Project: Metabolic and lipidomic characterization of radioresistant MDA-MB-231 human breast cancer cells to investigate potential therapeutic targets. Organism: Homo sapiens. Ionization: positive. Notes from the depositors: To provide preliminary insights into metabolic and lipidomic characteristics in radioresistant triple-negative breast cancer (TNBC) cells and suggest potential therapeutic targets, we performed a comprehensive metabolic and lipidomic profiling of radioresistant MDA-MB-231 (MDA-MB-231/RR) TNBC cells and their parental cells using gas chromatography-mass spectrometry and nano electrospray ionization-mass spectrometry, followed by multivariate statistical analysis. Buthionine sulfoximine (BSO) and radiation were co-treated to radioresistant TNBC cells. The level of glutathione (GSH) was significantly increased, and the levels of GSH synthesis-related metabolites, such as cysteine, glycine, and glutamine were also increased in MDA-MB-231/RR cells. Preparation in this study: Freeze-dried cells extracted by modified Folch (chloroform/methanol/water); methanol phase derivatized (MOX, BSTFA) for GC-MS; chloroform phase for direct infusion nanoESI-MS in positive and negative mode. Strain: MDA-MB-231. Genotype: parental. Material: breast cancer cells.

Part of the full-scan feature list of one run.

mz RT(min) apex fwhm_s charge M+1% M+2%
790.3 0.15 2.3e4 10 1 75 -
796.4 0.15 2.3e4 8 - - -
831.8 0.15 2.0e4 11 - - -
613.1 0.15 1.8e4 6 - - -
706.8 0.15 1.8e4 2 - - -
833.2 0.15 2.3e4 4 - - -
719.7 0.15 2.3e4 5 - - -
817.9 0.15 2.1e4 2 - - -
705.0 0.15 2.0e4 2 - - -
795.8 0.15 2.0e4 9 - - -
626.8 0.15 1.9e4 6 - - -
895.6 0.15 3.2e4 2 - - -
758.1 0.15 2.9e4 4 - - -
733.1 0.15 2.4e4 1 - - -
1168.6 0.15 2.1e4 6 - - -
537.2 0.15 1.9e4 8 - - -
1070.2 0.15 1.8e4 3 1 74 -
752.3 0.15 1.7e4 3 - - -
894.6 0.15 1.6e4 9 - - -
733.5 0.15 3.3e4 5 - - -
576.4 0.15 2.7e4 3 - - -
721.3 0.15 2.6e4 6 - - -
1008.9 0.15 2.4e4 4 - - -
1035.5 0.15 1.9e4 4 - - -
792.4 0.15 1.9e4 7 - - -
615.1 0.15 1.6e4 5 - - -
1019.8 0.15 1.6e4 2 - - -
532.2 0.15 3.1e4 11 - - -
986.7 0.15 1.8e4 4 - - -
508.7 0.16 3.0e4 8 - - -
504.6 0.16 2.2e4 4 - - -
747.5 0.16 2.0e4 7 - - -
1071.3 0.16 1.8e4 1 - - -
686.7 0.16 1.8e4 11 - - -
812.5 0.16 1.8e4 13 - - -
922.6 0.16 1.8e4 1 - - -
822.7 0.16 1.7e4 3 - - -
720.1 0.16 2.7e4 1 - - -
810.5 0.16 2.4e4 7 - - -
810.4 0.16 1.9e4 2 - - -
762.5 0.16 3.1e4 20 - - -
785.0 0.16 3.0e4 2 - - -
564.5 0.16 2.6e4 3 - - -
592.9 0.16 2.5e4 5 - - -
896.5 0.16 2.4e4 4 - - -
895.2 0.16 2.2e4 3 - - -
783.8 0.16 2.0e4 2 - - -
986.3 0.16 2.0e4 16 1 56 -
834.4 0.16 1.8e4 11 1 82 -
791.1 0.16 1.8e4 3 - - -
825.2 0.16 1.6e4 1 - - -
834.4 0.16 2.0e4 3 1 74 -
685.3 0.16 1.9e4 4 - - -
522.6 0.16 1.7e4 4 - - -
535.1 0.16 1.6e4 8 - - -
733.6 0.16 3.1e4 3 - - -
684.1 0.16 2.6e4 5 - - -
794.5 0.16 2.1e4 13 - - -
778.5 0.16 1.9e4 5 - - -
564.2 0.17 2.7e4 5 - - -
686.1 0.17 2.0e4 11 - - -
612.3 0.17 2.0e4 4 - - -
814.8 0.17 1.8e4 2 - - -
785.8 0.17 3.1e4 2 - - -
1014.3 0.17 2.9e4 9 - - -
784.2 0.17 2.6e4 3 - - -
608.1 0.17 2.4e4 3 - - -
628.0 0.17 2.2e4 1 - - -
768.6 0.17 2.5e4 3 - - -
1056.1 0.17 1.6e4 2 1 74 -
763.2 0.17 1.8e4 6 - - -
823.3 0.17 1.8e4 4 - - -
721.4 0.18 2.2e4 3 - - -
586.2 0.18 1.7e4 4 - - -
600.8 0.18 1.7e4 7 - - -
986.1 0.18 1.8e4 4 1 74 -
811.6 0.18 1.7e4 8 - - -
775.4 0.18 2.0e4 4 - - -
642.0 0.18 1.8e4 8 - - -
523.1 0.18 1.7e4 6 - - -
576.5 0.18 2.6e4 14 - - -
703.5 0.18 2.3e4 11 - - -
775.0 0.18 2.3e4 6 - - -
509.0 0.18 2.0e4 1 - - -
624.6 0.18 1.7e4 7 - - -
592.7 0.19 2.7e4 6 - - -
615.0 0.19 2.2e4 6 - - -
813.5 0.19 2.0e4 11 - - -
612.1 0.19 1.8e4 1 - - -
768.1 0.19 1.8e4 1 - - -
1071.2 0.19 1.7e4 2 - - -
896.7 0.19 3.1e4 3 1 46 -
1043.0 0.19 2.1e4 4 - - -
831.9 0.19 1.9e4 6 - - -
702.3 0.19 1.8e4 9 - - -
562.5 0.19 1.6e4 1 - - -
1168.5 0.19 2.2e4 3 - - -
564.9 0.19 1.6e4 7 - - -
758.0 0.19 3.2e4 5 - - -
796.5 0.19 2.6e4 9 - - -
832.7 0.19 2.0e4 4 - - -
1170.3 0.19 1.7e4 4 - - -
895.2 0.19 2.3e4 4 - - -
985.4 0.19 2.0e4 11 - - -
806.5 0.19 1.9e4 8 - - -
1037.5 0.19 1.7e4 11 - - -
895.6 0.20 3.4e4 7 - - -
843.3 0.20 2.1e4 1 - - -
719.4 0.20 1.8e4 8 - - -
1033.3 0.20 1.7e4 9 - - -
843.6 0.20 1.6e4 8 - - -
1039.9 0.20 1.6e4 1 - - -
768.6 0.20 2.3e4 2 - - -
824.3 0.20 2.3e4 4 - - -
797.6 0.20 2.0e4 10 - - -
1041.3 0.20 1.8e4 2 - - -
1046.3 0.20 1.6e4 1 - - -
734.5 0.20 3.0e4 5 1 62 -
814.9 0.20 2.2e4 14 - - -
706.5 0.20 2.1e4 7 - - -
734.0 0.20 2.0e4 2 - - -
798.6 0.20 2.0e4 14 - - -
684.2 0.20 2.7e4 6 - - -
774.4 0.20 2.0e4 10 - - -
793.2 0.20 1.6e4 2 - - -
1058.0 0.20 1.6e4 6 - - -
784.2 0.20 2.8e4 2 - - -
747.5 0.20 2.3e4 9 - - -
1035.7 0.20 2.1e4 5 - - -
596.7 0.20 1.9e4 7 - - -
744.5 0.20 1.7e4 3 - - -
584.8 0.20 1.7e4 3 - - -
1056.5 0.21 1.7e4 5 - - -
579.3 0.21 2.7e4 3 - - -
720.1 0.21 2.4e4 3 - - -
896.9 0.21 2.3e4 2 - - -
809.3 0.21 2.0e4 10 - - -
504.6 0.21 1.8e4 6 - - -
821.9 0.21 1.8e4 4 - - -
822.4 0.21 1.8e4 5 - - -
640.7 0.21 1.6e4 4 - - -
578.7 0.21 3.1e4 13 1 60 -
818.0 0.21 2.9e4 5 - - -
592.1 0.21 2.1e4 7 - - -
564.5 0.21 2.0e4 3 - - -
1041.7 0.21 2.0e4 9 - - -
780.6 0.21 1.8e4 9 1 73 -
790.4 0.21 2.8e4 2 - - -
824.8 0.21 2.0e4 4 - - -
776.5 0.21 1.8e4 7 - - -
561.1 0.21 1.7e4 6 - - -
798.8 0.21 1.7e4 2 - - -
812.9 0.21 1.6e4 2 - - -
782.6 0.21 3.3e4 6 1 71 -
623.9 0.21 2.0e4 4 - - -
754.5 0.21 1.7e4 6 1 69 -
610.9 0.22 3.0e4 11 - - -
808.7 0.22 2.8e4 1 1 64 -
834.6 0.22 2.3e4 7 1 62 -
796.1 0.22 1.8e4 4 - - -
833.7 0.22 1.7e4 8 - - -
703.1 0.22 1.7e4 1 - - -
975.7 0.22 1.7e4 1 - - -
599.1 0.22 1.6e4 4 - - -
613.3 0.22 1.7e4 3 - - -
609.1 0.22 3.4e4 2 - - -
594.5 0.22 3.3e4 10 - - -
684.1 0.22 2.8e4 6 - - -
718.5 0.22 2.5e4 3 - - -
564.1 0.22 2.4e4 4 - - -
823.0 0.22 2.1e4 4 - - -
797.3 0.22 2.1e4 2 - - -
735.5 0.22 2.0e4 2 - - -
1168.4 0.22 1.9e4 4 - - -
703.8 0.22 1.8e4 3 - - -
617.0 0.22 1.8e4 6 - - -
748.6 0.22 2.0e4 8 - - -
607.2 0.22 1.8e4 5 - - -
789.3 0.22 3.4e4 3 - - -
585.1 0.22 2.2e4 5 - - -
822.8 0.22 2.2e4 12 - - -
794.5 0.22 2.0e4 9 - - -
747.7 0.22 1.9e4 1 - - -
616.9 0.22 1.7e4 8 - - -
591.0 0.22 1.7e4 7 - - -
895.3 0.23 2.5e4 8 - - -
686.1 0.23 2.1e4 4 - - -
1157.3 0.23 2.0e4 0 - - -
792.5 0.23 1.9e4 5 - - -
749.6 0.23 1.7e4 6 - - -
825.2 0.23 1.7e4 5 - - -
1028.7 0.23 1.7e4 1 - - -
1168.4 0.23 2.5e4 2 - - -
706.5 0.23 2.4e4 5 - - -
615.1 0.23 2.2e4 1 1 50 -
704.5 0.23 2.1e4 9 - - -
944.0 0.23 1.8e4 15 1 77 -
1033.9 0.23 1.7e4 3 - - -
1071.8 0.23 1.6e4 12 - - -
577.9 0.23 2.5e4 6 - - -
1035.0 0.23 2.0e4 5 - - -
778.4 0.23 2.0e4 2 - - -
768.7 0.23 1.8e4 2 - - -
770.5 0.23 1.8e4 6 - - -
614.3 0.23 1.7e4 13 - - -
832.6 0.23 1.6e4 1 - - -
796.3 0.23 2.3e4 3 - - -
1044.2 0.23 1.8e4 6 - - -
1008.5 0.23 1.7e4 6 - - -
797.9 0.23 1.7e4 7 - - -
579.2 0.23 2.5e4 1 - - -
746.3 0.23 2.3e4 2 - - -
687.8 0.23 1.8e4 10 - - -
744.8 0.23 1.8e4 1 - - -
576.0 0.23 1.7e4 3 - - -
945.1 0.23 1.7e4 3 - - -
805.3 0.24 2.3e4 4 - - -
747.8 0.24 2.0e4 1 - - -
670.4 0.24 1.8e4 2 - - -
763.4 0.24 1.7e4 7 - - -
624.8 0.24 1.6e4 3 - - -
731.6 0.24 1.7e4 2 - - -
1010.4 0.24 2.9e4 1 - - -
832.8 0.24 2.4e4 15 1 82 -
752.4 0.24 2.0e4 2 - - -
677.1 0.24 1.7e4 8 - - -
820.4 0.24 3.3e4 8 - - -
762.8 0.24 2.4e4 1 - - -
812.4 0.24 2.2e4 9 - - -
776.3 0.24 2.0e4 5 - - -
598.5 0.24 1.8e4 4 - - -
671.3 0.24 1.8e4 12 - - -
640.9 0.24 1.7e4 3 - - -
772.9 0.24 1.7e4 3 - - -
987.5 0.24 1.6e4 2 - - -
610.3 0.25 2.9e4 12 - - -
817.3 0.25 2.7e4 9 - - -
894.8 0.25 2.2e4 5 - - -
774.7 0.25 2.1e4 4 - - -
612.1 0.25 1.9e4 7 - - -
810.5 0.25 2.7e4 8 - - -
608.7 0.25 2.6e4 8 - - -
808.6 0.25 2.6e4 10 - - -
790.5 0.25 2.4e4 14 1 61 -
626.9 0.25 2.2e4 6 1 53 -
768.4 0.25 2.0e4 4 - - -
616.8 0.25 1.9e4 3 - - -
794.6 0.25 1.7e4 1 - - -
685.2 0.25 2.3e4 9 - - -
810.8 0.25 1.8e4 2 - - -
1008.6 0.25 1.7e4 4 - - -
775.3 0.25 1.6e4 2 - - -
896.8 0.25 2.1e4 2 - - -
799.0 0.25 2.0e4 8 - - -
600.7 0.25 1.7e4 5 - - -
1042.6 0.25 1.7e4 6 - - -
894.5 0.25 2.0e4 6 - - -
685.9 0.25 1.6e4 1 - - -
783.3 0.25 1.6e4 4 - - -
718.5 0.26 2.8e4 2 - - -
593.0 0.26 2.8e4 2 - - -
896.4 0.26 2.7e4 7 - - -
537.1 0.26 2.2e4 14 - - -
759.7 0.26 2.2e4 1 - - -
796.7 0.26 1.8e4 1 - - -
833.3 0.26 2.3e4 1 1 79 -
685.0 0.26 2.2e4 6 - - -
626.9 0.26 2.1e4 15 - - -
508.8 0.26 2.1e4 3 - - -
826.1 0.26 1.6e4 18 - - -
809.8 0.26 2.3e4 12 - - -
776.9 0.26 2.2e4 1 - - -
1056.8 0.26 1.8e4 6 - - -
718.4 0.26 2.6e4 3 - - -
835.5 0.26 2.3e4 9 - - -
730.5 0.26 1.8e4 2 - - -
746.2 0.26 1.7e4 1 - - -
735.5 0.26 1.6e4 6 - - -
772.6 0.27 2.6e4 8 - - -
1037.8 0.27 2.0e4 2 - - -
611.3 0.27 2.4e4 2 - - -
814.7 0.27 2.3e4 6 - - -
823.3 0.27 2.0e4 6 - - -
806.4 0.27 1.8e4 6 - - -
1014.1 0.27 2.3e4 1 - - -
796.6 0.27 2.2e4 1 - - -
1032.1 0.27 1.9e4 1 - - -
734.5 0.27 3.2e4 1 - - -
687.2 0.27 2.5e4 3 1 49 -
684.3 0.27 2.2e4 1 - - -
812.9 0.27 2.0e4 2 - - -
810.1 0.27 1.9e4 5 - - -
897.2 0.27 1.7e4 2 - - -
732.1 0.27 3.1e4 2 - - -
768.5 0.27 2.9e4 6 - - -
817.0 0.28 3.1e4 12 - - -
1038.3 0.28 1.8e4 1 - - -
762.7 0.28 2.6e4 1 - - -
795.5 0.28 2.5e4 4 - - -
1036.6 0.28 2.1e4 3 - - -
812.6 0.28 1.8e4 1 - - -
1038.8 0.28 1.6e4 10 1 81 -
733.5 0.28 3.4e4 5 - - -
504.6 0.28 2.4e4 3 - - -
897.0 0.28 2.3e4 9 - - -
1087.3 0.28 1.8e4 4 - - -
642.2 0.28 1.7e4 2 - - -
687.0 0.28 1.6e4 9 - - -
1009.4 0.28 3.5e4 8 - - -
609.0 0.28 2.6e4 4 - - -
1042.0 0.28 2.0e4 12 - - -
1170.5 0.28 1.8e4 3 - - -
792.2 0.28 1.8e4 3 - - -
533.2 0.28 1.8e4 3 - - -
775.0 0.28 1.8e4 1 - - -
1069.4 0.28 1.8e4 6 - - -
721.6 0.28 2.6e4 1 - - -
833.1 0.28 2.4e4 10 1 62 -
794.6 0.28 2.0e4 4 - - -
735.6 0.28 1.9e4 9 - - -
730.6 0.28 1.7e4 8 - - -
825.9 0.28 1.7e4 9 - - -
596.9 0.28 1.7e4 6 - - -
703.5 0.29 3.0e4 3 - - -
759.8 0.29 3.0e4 2 - - -
734.1 0.29 2.2e4 1 - - -
822.5 0.29 2.0e4 10 - - -
718.8 0.29 1.9e4 3 - - -
707.8 0.29 1.8e4 1 - - -
918.3 0.29 1.7e4 1 - - -
782.6 0.29 3.0e4 6 - - -
706.5 0.29 2.6e4 8 1 56 -
576.8 0.29 2.4e4 18 - - -
577.7 0.29 2.1e4 1 - - -
745.7 0.29 2.0e4 2 - - -
790.8 0.29 2.0e4 5 - - -
944.2 0.29 1.8e4 10 - - -
719.9 0.29 1.7e4 2 - - -
626.0 0.29 1.6e4 6 - - -
777.3 0.29 1.6e4 4 - - -
532.2 0.29 3.3e4 4 - - -
532.4 0.29 2.6e4 1 - - -
746.8 0.29 2.5e4 1 - - -
776.4 0.29 2.0e4 7 - - -
1035.7 0.29 2.7e4 9 - - -
775.4 0.29 2.2e4 1 - - -
746.2 0.29 2.1e4 1 - - -
776.0 0.29 2.0e4 5 - - -
1037.2 0.29 2.0e4 3 - - -
811.2 0.29 1.7e4 3 - - -
562.6 0.29 1.7e4 2 - - -
606.7 0.29 1.6e4 3 - - -
1055.3 0.29 1.6e4 4 - - -
895.6 0.29 3.0e4 6 - - -
818.2 0.29 2.9e4 1 - - -
896.1 0.29 2.8e4 6 - - -
576.4 0.29 2.8e4 7 - - -
831.6 0.29 2.2e4 4 - - -
810.7 0.29 2.1e4 2 - - -
612.3 0.29 2.0e4 6 - - -
1040.4 0.29 2.0e4 9 1 88 -
676.8 0.29 1.7e4 14 - - -
578.8 0.30 3.2e4 5 - - -
812.6 0.30 2.3e4 5 1 65 -
702.6 0.30 2.1e4 3 - - -
824.8 0.30 1.7e4 3 - - -
806.5 0.30 1.7e4 4 1 82 -
772.6 0.30 1.7e4 5 - - -
1060.1 0.30 1.6e4 2 - - -
592.7 0.30 2.4e4 8 - - -
811.5 0.30 2.2e4 6 - - -
1071.5 0.30 2.2e4 2 - - -
748.4 0.30 2.1e4 3 - - -
680.1 0.30 1.9e4 6 - - -
1033.6 0.30 1.8e4 7 - - -
763.7 0.30 1.7e4 2 - - -
808.0 0.30 1.7e4 10 - - -
816.2 0.30 2.8e4 4 - - -
733.2 0.30 2.1e4 1 - - -
704.8 0.30 2.0e4 4 1 63 -
1169.4 0.30 1.9e4 10 - - -
614.9 0.30 1.8e4 5 - - -
825.3 0.30 1.8e4 6 - - -
985.2 0.30 3.0e4 5 - - -
578.1 0.30 2.5e4 3 - - -
595.5 0.30 2.4e4 1 1 47 -
625.0 0.30 2.0e4 8 - - -
811.7 0.30 1.7e4 5 - - -
611.0 0.31 3.4e4 12 - - -
564.2 0.31 2.6e4 6 - - -
615.0 0.31 1.8e4 11 - - -
790.7 0.31 1.7e4 2 - - -
718.4 0.31 2.6e4 4 - - -
815.1 0.31 2.4e4 12 - - -
684.1 0.31 2.0e4 3 - - -
564.5 0.31 1.8e4 2 - - -
612.8 0.31 1.7e4 5 - - -
627.0 0.31 1.7e4 2 - - -
805.2 0.31 2.5e4 5 - - -
575.9 0.31 2.5e4 3 - - -
